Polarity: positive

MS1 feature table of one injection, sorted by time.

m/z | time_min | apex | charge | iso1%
347.120 | 2.11 | 1.8e1 | - | -
334.159 | 2.13 | 5.1e1 | - | -
275.104 | 2.14 | 1.8e1 | - | -
307.067 | 2.15 | 2.7e1 | - | -
115.966 | 2.15 | 9.1e0 | - | -
145.932 | 2.16 | 1.4e1 | - | -
113.963 | 2.17 | 4.2e1 | - | -
143.032 | 2.17 | 1.5e1 | - | -
112.010 | 2.17 | 7.9e0 | - | -
143.958 | 2.19 | 1.3e1 | - | -
203.082 | 2.19 | 9.7e0 | - | -
111.018 | 2.22 | 1.7e1 | - | -
111.023 | 2.22 | 9.1e0 | - | -
150.053 | 2.23 | 4.5e1 | - | -
130.965 | 2.23 | 4.2e1 | - | -
158.001 | 2.24 | 1.3e1 | - | -
166.084 | 2.25 | 9.1e0 | - | -
201.121 | 2.26 | 8.1e0 | - | -
429.223 | 2.27 | 1.2e1 | - | -
177.100 | 2.27 | 9.1e0 | - | -
275.889 | 2.27 | 8.1e0 | - | -
145.927 | 2.28 | 1.1e1 | - | -
540.102 | 2.30 | 1.1e1 | - | -
140.041 | 2.31 | 1.1e1 | - | -
114.967 | 2.34 | 1.2e1 | - | -
244.076 | 2.37 | 1.0e1 | - | -
243.042 | 2.38 | 1.9e1 | - | -
217.149 | 2.39 | 2.8e1 | - | -
117.932 | 2.39 | 1.0e1 | - | -
145.924 | 2.40 | 1.5e1 | - | -
114.071 | 2.41 | 8.1e0 | - | -
141.957 | 2.43 | 4.8e1 | - | -
128.950 | 2.43 | 4.8e1 | - | -
307.076 | 2.43 | 1.4e1 | - | -
143.067 | 2.45 | 1.2e1 | - | -
215.132 | 2.45 | 1.1e1 | - | -
186.957 | 2.46 | 2.6e1 | - | -
247.126 | 2.47 | 5.4e1 | - | -
130.965 | 2.47 | 4.6e1 | - | -
114.972 | 2.48 | 1.0e1 | - | -
143.958 | 2.48 | 8.1e0 | - | -
111.981 | 2.49 | 1.0e1 | - | -
157.997 | 2.49 | 1.1e1 | - | -
189.955 | 2.52 | 5.8e1 | - | -
171.024 | 2.52 | 4.4e1 | - | -
161.959 | 2.52 | 1.6e1 | - | -
112.998 | 2.52 | 1.3e1 | - | -
149.057 | 2.55 | 5.5e1 | - | -
103.053 | 2.55 | 4.0e1 | - | -
452.169 | 2.56 | 2.0e1 | - | -
141.957 | 2.57 | 3.4e1 | - | -
434.152 | 2.57 | 2.6e1 | - | -
159.959 | 2.59 | 1.0e1 | - | -
219.962 | 2.60 | 1.0e1 | - | -
404.151 | 2.65 | 4.5e1 | - | -
203.136 | 2.66 | 3.7e1 | - | -
145.932 | 2.66 | 1.3e1 | - | -
217.103 | 2.67 | 1.6e1 | - | -
130.965 | 2.68 | 4.0e1 | - | -
171.059 | 2.68 | 1.7e1 | - | -
282.147 | 2.68 | 7.9e0 | - | -
113.965 | 2.70 | 4.6e1 | - | -
117.935 | 2.70 | 1.0e1 | - | -
128.951 | 2.71 | 3.5e1 | - | -
112.961 | 2.71 | 1.4e1 | - | -
242.095 | 2.71 | 2.9e1 | - | -
115.963 | 2.72 | 9.7e0 | - | -
173.120 | 2.74 | 1.6e1 | - | -
113.961 | 2.77 | 4.9e1 | - | -
308.093 | 2.78 | 6.3e1 | - | -
322.207 | 2.79 | 1.0e1 | - | -
128.949 | 2.82 | 3.7e1 | - | -
100.506 | 2.82 | 9.1e0 | - | -
203.138 | 2.86 | 5.4e1 | - | -
219.045 | 2.86 | 2.8e1 | - | -
113.963 | 2.87 | 5.5e1 | - | -
111.982 | 2.87 | 1.6e1 | - | -
157.995 | 2.88 | 1.1e1 | - | -
115.963 | 2.88 | 1.1e1 | - | -
156.964 | 2.90 | 9.1e0 | - | -
135.100 | 2.93 | 2.2e1 | - | -
112.016 | 2.94 | 1.0e1 | - | -
186.957 | 2.95 | 3.2e1 | - | -
168.065 | 2.95 | 1.2e1 | - | -
154.973 | 2.96 | 1.0e1 | - | -
158.001 | 2.97 | 1.6e1 | - | -
149.948 | 2.99 | 8.1e0 | - | -
314.083 | 3.05 | 1.7e1 | - | -
111.018 | 3.07 | 2.4e1 | - | -
110.017 | 3.08 | 1.1e1 | - | -
231.172 | 3.09 | 3.8e1 | - | -
135.094 | 3.13 | 1.0e1 | - | -
112.011 | 3.13 | 8.1e0 | - | -
229.150 | 3.14 | 4.1e1 | - | -
157.999 | 3.15 | 1.2e1 | - | -
117.935 | 3.15 | 8.1e0 | - | -
158.004 | 3.17 | 1.3e1 | - | -
186.954 | 3.18 | 3.1e1 | - | -
111.983 | 3.18 | 1.2e1 | - | -
115.964 | 3.18 | 1.2e1 | - | -
